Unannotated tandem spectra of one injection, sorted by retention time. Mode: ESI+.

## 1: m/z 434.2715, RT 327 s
moz 199.075, ab 100
moz 171.043, ab 65
moz 172.049, ab 22
moz 181.060, ab 18
moz 200.080, ab 17
moz 197.126, ab 15
moz 296.198, ab 14
moz 169.134, ab 14
moz 395.258, ab 11
moz 171.082, ab 7
moz 132.102, ab 7
moz 120.080, ab 6
moz 217.117, ab 6
moz 245.123, ab 6
moz 198.131, ab 6
moz 170.135, ab 5
moz 217.137, ab 5
moz 367.262, ab 5
moz 342.181, ab 5
moz 255.105, ab 5
moz 365.251, ab 5
moz 143.154, ab 5
moz 299.215, ab 4
moz 84.075, ab 4
moz 394.255, ab 4
moz 129.099, ab 4
moz 125.112, ab 4
moz 341.052, ab 4

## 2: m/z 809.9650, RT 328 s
moz 360.188, ab 100
moz 263.139, ab 53
moz 644.023, ab 12
moz 361.191, ab 9
moz 537.242, ab 8
moz 363.973, ab 8
moz 397.248, ab 8
moz 440.252, ab 8
moz 266.136, ab 7
moz 566.269, ab 7
moz 563.271, ab 7
moz 691.788, ab 7
moz 314.193, ab 7
moz 474.062, ab 7
moz 197.128, ab 7
moz 519.201, ab 6
moz 264.146, ab 6
moz 244.129, ab 6
moz 209.095, ab 6
moz 638.345, ab 6
moz 200.138, ab 6
moz 774.335, ab 6
moz 180.130, ab 6
moz 645.013, ab 6
moz 155.034, ab 6
moz 474.212, ab 6
moz 550.064, ab 6
moz 635.826, ab 6

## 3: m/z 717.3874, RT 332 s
moz 245.112, ab 100
moz 508.276, ab 52
moz 583.321, ab 49
moz 409.209, ab 41
moz 381.210, ab 39
moz 169.133, ab 33
moz 310.137, ab 31
moz 584.328, ab 28
moz 455.266, ab 22
moz 410.215, ab 19
moz 246.116, ab 16
moz 480.282, ab 15
moz 342.184, ab 15
moz 292.130, ab 14
moz 509.284, ab 14
moz 472.283, ab 11
moz 209.089, ab 10
moz 456.270, ab 9
moz 682.390, ab 9
moz 427.271, ab 9
moz 555.330, ab 9
moz 607.359, ab 9
moz 382.213, ab 8
moz 314.182, ab 8
moz 266.116, ab 8
moz 486.267, ab 8
moz 486.289, ab 8
moz 326.202, ab 7

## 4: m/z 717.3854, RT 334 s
moz 245.113, ab 100
moz 409.207, ab 81
moz 583.327, ab 59
moz 169.135, ab 46
moz 381.213, ab 37
moz 508.279, ab 34
moz 310.138, ab 32
moz 342.182, ab 27
moz 584.330, ab 25
moz 455.265, ab 25
moz 292.127, ab 21
moz 480.284, ab 20
moz 472.290, ab 17
moz 410.211, ab 17
moz 607.347, ab 15
moz 296.193, ab 15
moz 197.125, ab 14
moz 358.210, ab 13
moz 555.339, ab 13
moz 217.136, ab 12
moz 246.112, ab 11
moz 509.280, ab 10
moz 268.200, ab 10
moz 395.265, ab 10
moz 382.214, ab 10
moz 266.111, ab 10
moz 411.220, ab 10
moz 682.392, ab 9

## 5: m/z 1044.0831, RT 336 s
moz 245.113, ab 100
moz 583.324, ab 38
moz 827.428, ab 38
moz 828.441, ab 17
moz 373.164, ab 10
moz 355.157, ab 10
moz 1032.605, ab 10
moz 246.115, ab 8
moz 584.325, ab 8
moz 638.358, ab 8
moz 342.183, ab 7
moz 926.502, ab 6
moz 472.292, ab 6
moz 537.307, ab 5
moz 455.263, ab 5
moz 933.540, ab 4
moz 200.136, ab 4
moz 308.191, ab 4
moz 829.439, ab 4
moz 639.367, ab 4
moz 865.482, ab 4
moz 1033.606, ab 4
moz 486.257, ab 4
moz 473.297, ab 4
moz 314.182, ab 4
moz 456.254, ab 4
moz 555.326, ab 4
moz 764.426, ab 4

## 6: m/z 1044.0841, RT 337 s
moz 245.112, ab 100
moz 827.426, ab 36
moz 583.321, ab 34
moz 828.434, ab 24
moz 584.328, ab 13
moz 1032.610, ab 10
moz 246.116, ab 9
moz 373.169, ab 8
moz 342.177, ab 8
moz 455.263, ab 8
moz 829.448, ab 7
moz 555.322, ab 7
moz 638.349, ab 7
moz 355.158, ab 6
moz 472.296, ab 5
moz 865.462, ab 5
moz 926.504, ab 5
moz 308.197, ab 4
moz 1033.614, ab 4
moz 486.258, ab 3
moz 933.553, ab 3
moz 765.438, ab 3
moz 356.149, ab 3
moz 456.262, ab 3
moz 764.427, ab 3
moz 228.134, ab 3
moz 1034.612, ab 3
moz 977.584, ab 3

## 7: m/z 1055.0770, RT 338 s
moz 245.111, ab 100
moz 941.518, ab 41
moz 583.327, ab 36
moz 827.425, ab 36
moz 941.013, ab 29
moz 1055.079, ab 22
moz 828.429, ab 14
moz 584.320, ab 14
moz 228.135, ab 13
moz 638.352, ab 13
moz 942.517, ab 13
moz 585.334, ab 10
moz 373.187, ab 10
moz 455.266, ab 10
moz 819.457, ab 10
moz 942.025, ab 9
moz 342.190, ab 9
moz 849.432, ab 7
moz 209.097, ab 7
moz 230.111, ab 7
moz 126.053, ab 7
moz 355.164, ab 7
moz 935.557, ab 7
moz 319.005, ab 7
moz 1032.622, ab 7
moz 865.467, ab 6
moz 200.141, ab 6
moz 620.318, ab 6

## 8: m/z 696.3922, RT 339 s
moz 245.112, ab 100
moz 200.138, ab 66
moz 583.324, ab 48
moz 228.131, ab 23
moz 472.292, ab 23
moz 455.260, ab 22
moz 409.249, ab 22
moz 342.183, ab 20
moz 555.324, ab 18
moz 308.198, ab 16
moz 343.174, ab 16
moz 638.344, ab 14
moz 427.260, ab 13
moz 537.299, ab 11
moz 620.349, ab 11
moz 519.294, ab 11
moz 126.053, ab 10
moz 169.133, ab 10
moz 183.110, ab 10
moz 120.080, ab 10
moz 359.197, ab 9
moz 585.335, ab 9
moz 440.257, ab 8
moz 691.388, ab 8
moz 229.152, ab 8
moz 584.328, ab 8
moz 426.267, ab 8
moz 581.327, ab 8

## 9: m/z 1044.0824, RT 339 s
moz 245.112, ab 100
moz 827.430, ab 46
moz 583.320, ab 26
moz 828.428, ab 19
moz 584.325, ab 18
moz 246.113, ab 10
moz 1032.587, ab 8
moz 355.157, ab 8
moz 455.263, ab 7
moz 456.267, ab 7
moz 638.351, ab 6
moz 342.181, ab 5
moz 373.174, ab 5
moz 486.265, ab 5
moz 829.431, ab 5
moz 933.518, ab 5
moz 555.331, ab 5
moz 1033.623, ab 4
moz 537.311, ab 4
moz 227.095, ab 4
moz 409.244, ab 3
moz 866.480, ab 3
moz 682.392, ab 3
moz 865.499, ab 3
moz 926.517, ab 3
moz 338.136, ab 3
moz 472.290, ab 3
moz 358.210, ab 3

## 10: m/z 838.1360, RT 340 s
moz 245.113, ab 100
moz 583.325, ab 37
moz 453.250, ab 24
moz 653.360, ab 20
moz 340.160, ab 19
moz 246.116, ab 19
moz 827.436, ab 14
moz 455.259, ab 13
moz 342.182, ab 13
moz 584.329, ab 12
moz 821.415, ab 11
moz 828.436, ab 9
moz 226.119, ab 8
moz 537.300, ab 8
moz 638.348, ab 8
moz 454.244, ab 7
moz 169.131, ab 6
moz 654.378, ab 6
moz 211.146, ab 6
moz 555.326, ab 5
moz 425.254, ab 5
moz 426.265, ab 5
moz 209.091, ab 5
moz 639.367, ab 5
moz 343.190, ab 5
moz 486.262, ab 5
moz 635.347, ab 4
moz 409.245, ab 4

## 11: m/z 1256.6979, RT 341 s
moz 827.434, ab 100
moz 245.113, ab 87
moz 653.360, ab 53
moz 828.434, ab 53
moz 583.331, ab 39
moz 584.330, ab 19
moz 654.373, ab 19
moz 926.503, ab 18
moz 540.279, ab 14
moz 453.242, ab 12
moz 246.122, ab 10
moz 555.332, ab 9
moz 455.269, ab 9
moz 373.170, ab 9
moz 1033.619, ab 9
moz 829.428, ab 8
moz 355.158, ab 8
moz 635.362, ab 8
moz 340.169, ab 8
moz 296.195, ab 7
moz 638.365, ab 7
moz 639.353, ab 7
moz 927.506, ab 7
moz 933.565, ab 7
moz 636.370, ab 7
moz 750.420, ab 7
moz 625.352, ab 6
moz 961.558, ab 6

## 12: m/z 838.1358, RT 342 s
moz 245.113, ab 100
moz 583.324, ab 43
moz 653.357, ab 20
moz 342.180, ab 16
moz 455.266, ab 16
moz 453.247, ab 16
moz 340.160, ab 15
moz 827.435, ab 14
moz 246.116, ab 13
moz 821.422, ab 10
moz 584.321, ab 9
moz 226.117, ab 8
moz 638.346, ab 7
moz 355.157, ab 7
moz 296.191, ab 7
moz 636.353, ab 7
moz 120.080, ab 6
moz 540.273, ab 6
moz 555.324, ab 6
moz 654.372, ab 6
moz 635.347, ab 6
moz 391.232, ab 5
moz 454.249, ab 5
moz 472.289, ab 5
moz 822.430, ab 5
moz 314.186, ab 5
moz 173.127, ab 5
moz 427.267, ab 5

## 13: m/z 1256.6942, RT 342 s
moz 827.433, ab 100
moz 245.112, ab 83
moz 583.319, ab 61
moz 653.361, ab 54
moz 828.433, ab 41
moz 1032.609, ab 25
moz 584.324, ab 23
moz 654.375, ab 21
moz 342.177, ab 18
moz 340.163, ab 15
moz 453.246, ab 15
moz 926.506, ab 14
moz 355.166, ab 13
moz 373.177, ab 12
moz 827.325, ab 11
moz 635.365, ab 11
moz 454.252, ab 10
moz 829.444, ab 10
moz 1134.650, ab 9
moz 1034.631, ab 8
moz 226.117, ab 8
moz 355.199, ab 8
moz 637.370, ab 8
moz 537.309, ab 7
moz 455.263, ab 6
moz 1090.583, ab 6
moz 576.321, ab 6
moz 1060.600, ab 6

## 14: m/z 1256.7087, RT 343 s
moz 245.113, ab 100
moz 827.431, ab 88
moz 583.322, ab 45
moz 828.433, ab 45
moz 653.352, ab 37
moz 472.291, ab 27
moz 455.266, ab 25
moz 1032.604, ab 22
moz 654.352, ab 16
moz 584.324, ab 16
moz 453.243, ab 15
moz 197.133, ab 13
moz 246.115, ab 13
moz 637.325, ab 13
moz 342.178, ab 12
moz 682.398, ab 12
moz 926.494, ab 10
moz 620.335, ab 10
moz 314.179, ab 9
moz 454.252, ab 9
moz 683.391, ab 9
moz 635.333, ab 9
moz 752.436, ab 9
moz 1189.024, ab 9
moz 355.160, ab 9
moz 120.092, ab 8
moz 523.248, ab 8
moz 636.330, ab 8

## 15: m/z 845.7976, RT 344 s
moz 245.113, ab 100
moz 843.409, ab 39
moz 583.325, ab 21
moz 635.347, ab 13
moz 540.294, ab 11
moz 294.196, ab 10
moz 246.114, ab 10
moz 355.165, ab 9
moz 701.723, ab 9
moz 101.068, ab 9
moz 126.055, ab 8
moz 330.227, ab 8
moz 584.328, ab 8
moz 212.133, ab 7
moz 454.239, ab 7
moz 624.399, ab 7
moz 169.130, ab 7
moz 798.372, ab 7
moz 110.075, ab 7
moz 188.956, ab 7
moz 380.165, ab 7
moz 668.791, ab 7
moz 771.413, ab 7
moz 151.115, ab 7
moz 230.116, ab 7
moz 413.223, ab 7
moz 646.334, ab 7
moz 229.152, ab 7

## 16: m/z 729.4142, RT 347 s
moz 200.138, ab 100
moz 583.324, ab 62
moz 199.108, ab 44
moz 227.105, ab 42
moz 344.181, ab 41
moz 584.323, ab 35
moz 638.355, ab 31
moz 455.262, ab 26
moz 247.129, ab 23
moz 555.331, ab 22
moz 217.132, ab 21
moz 342.184, ab 20
moz 472.291, ab 19
moz 200.111, ab 18
moz 345.181, ab 17
moz 585.326, ab 16
moz 120.079, ab 16
moz 245.125, ab 16
moz 197.132, ab 16
moz 639.350, ab 16
moz 620.340, ab 15
moz 427.270, ab 14
moz 308.204, ab 14
moz 486.275, ab 14
moz 155.117, ab 14
moz 228.135, ab 13
moz 441.251, ab 12
moz 537.299, ab 12

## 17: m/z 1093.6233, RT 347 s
moz 344.182, ab 100
moz 926.499, ab 34
moz 927.511, ab 20
moz 583.324, ab 20
moz 227.102, ab 17
moz 345.185, ab 14
moz 1032.619, ab 11
moz 229.119, ab 11
moz 584.330, ab 9
moz 472.246, ab 8
moz 199.109, ab 8
moz 638.349, ab 7
moz 865.471, ab 7
moz 928.496, ab 7
moz 454.239, ab 5
moz 455.266, ab 4
moz 1033.612, ab 4
moz 228.104, ab 4
moz 342.181, ab 4
moz 764.422, ab 3
moz 555.328, ab 3
moz 473.245, ab 3
moz 909.493, ab 3
moz 554.346, ab 3
moz 455.221, ab 3
moz 228.135, ab 3
moz 765.453, ab 3
moz 247.124, ab 3

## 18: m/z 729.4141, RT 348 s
moz 200.140, ab 100
moz 344.183, ab 58
moz 583.324, ab 49
moz 638.354, ab 35
moz 199.109, ab 34
moz 342.185, ab 30
moz 227.102, ab 29
moz 584.326, ab 28
moz 455.263, ab 27
moz 217.135, ab 26
moz 197.129, ab 23
moz 155.119, ab 23
moz 229.118, ab 22
moz 427.266, ab 21
moz 201.142, ab 18
moz 228.134, ab 17
moz 343.187, ab 16
moz 86.095, ab 14
moz 120.084, ab 12
moz 183.108, ab 11
moz 245.128, ab 11
moz 229.142, ab 10
moz 473.291, ab 10
moz 308.189, ab 9
moz 296.193, ab 9
moz 537.314, ab 9
moz 141.104, ab 9
moz 610.352, ab 8

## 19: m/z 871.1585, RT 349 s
moz 344.180, ab 100
moz 583.324, ab 51
moz 227.103, ab 35
moz 340.161, ab 30
moz 345.186, ab 24
moz 584.324, ab 24
moz 653.360, ab 22
moz 199.108, ab 20
moz 229.119, ab 18
moz 453.245, ab 16
moz 342.180, ab 15
moz 455.267, ab 14
moz 638.356, ab 14
moz 472.294, ab 13
moz 555.333, ab 12
moz 486.269, ab 10
moz 454.247, ab 10
moz 635.349, ab 10
moz 620.349, ab 9
moz 427.267, ab 9
moz 472.241, ab 8
moz 639.346, ab 8
moz 169.135, ab 8
moz 654.374, ab 8
moz 228.109, ab 7
moz 834.468, ab 7
moz 537.297, ab 7
moz 296.202, ab 7

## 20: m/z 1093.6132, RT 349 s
moz 344.181, ab 100
moz 926.499, ab 39
moz 927.497, ab 27
moz 227.104, ab 24
moz 583.319, ab 22
moz 345.184, ab 17
moz 1032.604, ab 13
moz 928.514, ab 12
moz 229.119, ab 9
moz 454.229, ab 8
moz 584.324, ab 7
moz 342.180, ab 7
moz 865.474, ab 6
moz 199.107, ab 6
moz 455.267, ab 6
moz 682.396, ab 6
moz 1033.607, ab 5
moz 638.361, ab 5
moz 472.240, ab 5
moz 1026.564, ab 5
moz 247.127, ab 5
moz 473.239, ab 5
moz 195.110, ab 4
moz 866.477, ab 4
moz 834.468, ab 4
moz 555.335, ab 4
moz 933.530, ab 4
moz 486.262, ab 3

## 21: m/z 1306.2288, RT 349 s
moz 344.180, ab 100
moz 926.497, ab 93
moz 653.359, ab 61
moz 927.504, ab 52
moz 583.323, ab 50
moz 584.324, ab 20
moz 1032.610, ab 18
moz 345.183, ab 14
moz 635.343, ab 14
moz 928.484, ab 14
moz 654.361, ab 13
moz 1025.564, ab 13
moz 453.244, ab 13
moz 472.235, ab 12
moz 227.104, ab 12
moz 455.269, ab 11
moz 636.336, ab 10
moz 357.187, ab 9
moz 340.161, ab 9
moz 228.100, ab 8
moz 540.267, ab 8
moz 655.363, ab 7
moz 229.111, ab 7
moz 929.507, ab 6
moz 344.135, ab 6
moz 1306.235, ab 6
moz 454.238, ab 6
moz 585.322, ab 6

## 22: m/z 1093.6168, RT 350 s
moz 344.182, ab 100
moz 926.505, ab 62
moz 927.496, ab 34
moz 583.325, ab 31
moz 345.180, ab 30
moz 227.102, ab 21
moz 199.108, ab 19
moz 247.132, ab 15
moz 928.510, ab 14
moz 455.264, ab 12
moz 584.321, ab 11
moz 346.185, ab 10
moz 245.125, ab 10
moz 1025.580, ab 10
moz 472.242, ab 9
moz 229.117, ab 9
moz 1032.609, ab 8
moz 638.360, ab 7
moz 865.466, ab 7
moz 620.339, ab 7
moz 555.334, ab 6
moz 197.127, ab 6
moz 307.177, ab 6
moz 342.181, ab 6
moz 909.470, ab 6
moz 473.286, ab 6
moz 537.299, ab 5
moz 1033.635, ab 5

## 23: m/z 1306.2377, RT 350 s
moz 926.497, ab 100
moz 344.183, ab 83
moz 927.503, ab 41
moz 583.332, ab 35
moz 653.363, ab 31
moz 654.359, ab 29
moz 227.105, ab 22
moz 345.188, ab 19
moz 453.245, ab 17
moz 472.234, ab 15
moz 199.105, ab 14
moz 584.314, ab 14
moz 635.347, ab 13
moz 636.344, ab 13
moz 639.339, ab 12
moz 226.117, ab 12
moz 340.156, ab 12
moz 455.267, ab 11
moz 454.236, ab 10
moz 928.506, ab 10
moz 682.396, ab 9
moz 1032.619, ab 9
moz 1025.544, ab 8
moz 960.546, ab 8
moz 346.192, ab 8
moz 638.359, ab 8
moz 1025.588, ab 8
moz 1290.702, ab 8

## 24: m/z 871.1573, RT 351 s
moz 344.181, ab 100
moz 583.323, ab 65
moz 653.363, ab 59
moz 227.103, ab 52
moz 340.163, ab 34
moz 454.233, ab 28
moz 199.113, ab 26
moz 654.364, ab 25
moz 453.248, ab 24
moz 345.187, ab 22
moz 638.348, ab 21
moz 229.114, ab 19
moz 584.332, ab 17
moz 455.264, ab 16
moz 342.178, ab 16
moz 620.339, ab 15
moz 245.110, ab 14
moz 326.168, ab 14
moz 538.304, ab 14
moz 473.284, ab 13
moz 635.347, ab 12
moz 555.330, ab 12
moz 545.793, ab 12
moz 247.129, ab 11
moz 217.136, ab 11
moz 120.076, ab 11
moz 472.285, ab 11
moz 540.274, ab 10

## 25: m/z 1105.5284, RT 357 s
moz 1105.534, ab 100
moz 1085.544, ab 8
moz 344.180, ab 8
moz 345.186, ab 5
moz 1086.638, ab 5
moz 245.108, ab 4
moz 977.695, ab 4
moz 405.170, ab 4
moz 1086.562, ab 4
moz 701.785, ab 4
moz 725.802, ab 4
moz 990.524, ab 4
moz 304.124, ab 4
moz 977.742, ab 4
moz 840.338, ab 4
moz 1094.926, ab 4
moz 897.381, ab 4
moz 243.104, ab 3
moz 933.414, ab 3
moz 1065.475, ab 3
moz 827.419, ab 3
moz 308.215, ab 3
moz 458.140, ab 3
moz 917.645, ab 3
moz 1103.026, ab 3
moz 783.814, ab 3
moz 227.105, ab 3
moz 512.309, ab 3

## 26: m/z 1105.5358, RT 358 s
moz 1105.543, ab 100
moz 748.887, ab 6
moz 519.301, ab 5
moz 1096.091, ab 5
moz 838.659, ab 5
moz 1101.644, ab 5
moz 409.219, ab 5
moz 320.084, ab 4
moz 377.122, ab 4
moz 866.388, ab 4
moz 233.128, ab 4
moz 913.994, ab 4
moz 453.257, ab 4
moz 520.324, ab 4
moz 256.125, ab 4
moz 301.125, ab 4
moz 225.900, ab 4
moz 314.198, ab 4
moz 474.293, ab 4
moz 578.357, ab 4
moz 934.567, ab 4
moz 903.051, ab 4
moz 905.050, ab 4
moz 500.954, ab 4
moz 819.665, ab 4
moz 927.459, ab 4
moz 360.131, ab 4
moz 875.060, ab 4

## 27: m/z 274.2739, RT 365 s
moz 274.274, ab 100
moz 256.261, ab 27
moz 106.080, ab 10
moz 238.050, ab 7
moz 235.126, ab 7
moz 119.080, ab 6
moz 212.240, ab 6
moz 126.098, ab 6
moz 197.080, ab 6
moz 88.093, ab 6
moz 175.155, ab 6

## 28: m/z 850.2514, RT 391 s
moz 355.067, ab 100
moz 356.069, ab 38
moz 371.100, ab 27
moz 429.088, ab 26
moz 299.058, ab 26
moz 285.008, ab 26
moz 359.027, ab 24
moz 223.060, ab 20
moz 281.051, ab 17
moz 445.120, ab 14
moz 341.017, ab 13
moz 372.102, ab 12
moz 225.045, ab 12
moz 357.064, ab 11
moz 301.065, ab 10
moz 431.091, ab 9
moz 224.062, ab 9
moz 361.026, ab 8
moz 430.083, ab 8
moz 360.023, ab 8
moz 297.082, ab 7
moz 373.084, ab 7
moz 300.054, ab 7
moz 167.051, ab 6
moz 287.008, ab 4
moz 342.999, ab 4
moz 344.985, ab 4
moz 503.106, ab 4

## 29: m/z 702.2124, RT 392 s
moz 355.069, ab 100
moz 299.061, ab 46
moz 359.027, ab 39
moz 223.063, ab 34
moz 356.068, ab 32
moz 429.085, ab 28
moz 285.008, ab 26
moz 341.018, ab 25
moz 371.100, ab 25
moz 225.043, ab 21
moz 167.052, ab 15
moz 357.066, ab 14
moz 224.063, ab 14
moz 281.049, ab 13
moz 430.088, ab 12
moz 360.027, ab 12
moz 300.060, ab 12
moz 372.100, ab 11
moz 266.999, ab 10
moz 286.009, ab 9
moz 358.067, ab 7
moz 361.022, ab 7
moz 373.083, ab 7
moz 297.080, ab 7
moz 149.043, ab 7
moz 282.046, ab 6
moz 342.016, ab 6
moz 147.066, ab 6

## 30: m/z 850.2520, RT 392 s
moz 355.069, ab 100
moz 299.060, ab 34
moz 359.024, ab 32
moz 371.103, ab 31
moz 223.063, ab 24
moz 356.072, ab 22
moz 297.084, ab 21
moz 357.067, ab 19
moz 285.008, ab 17
moz 429.085, ab 16
moz 281.048, ab 14
moz 372.100, ab 13
moz 267.001, ab 10
moz 341.013, ab 10
moz 430.088, ab 9
moz 446.120, ab 8
moz 431.084, ab 8
moz 239.097, ab 7
moz 415.042, ab 7
moz 360.021, ab 6
moz 503.096, ab 6
moz 373.099, ab 6
moz 226.042, ab 6
moz 445.108, ab 5
moz 225.047, ab 4
moz 375.073, ab 4
moz 447.120, ab 4
moz 282.059, ab 4

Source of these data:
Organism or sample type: Staphylococcus aureus
Instrument: impact
Study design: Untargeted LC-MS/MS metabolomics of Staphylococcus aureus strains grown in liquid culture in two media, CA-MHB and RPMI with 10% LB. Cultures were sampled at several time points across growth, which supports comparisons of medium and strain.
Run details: time: 2.0 h; method: positive polarity, MS2; medium: RPMI + 10% LB; strain: LAC
Dataset: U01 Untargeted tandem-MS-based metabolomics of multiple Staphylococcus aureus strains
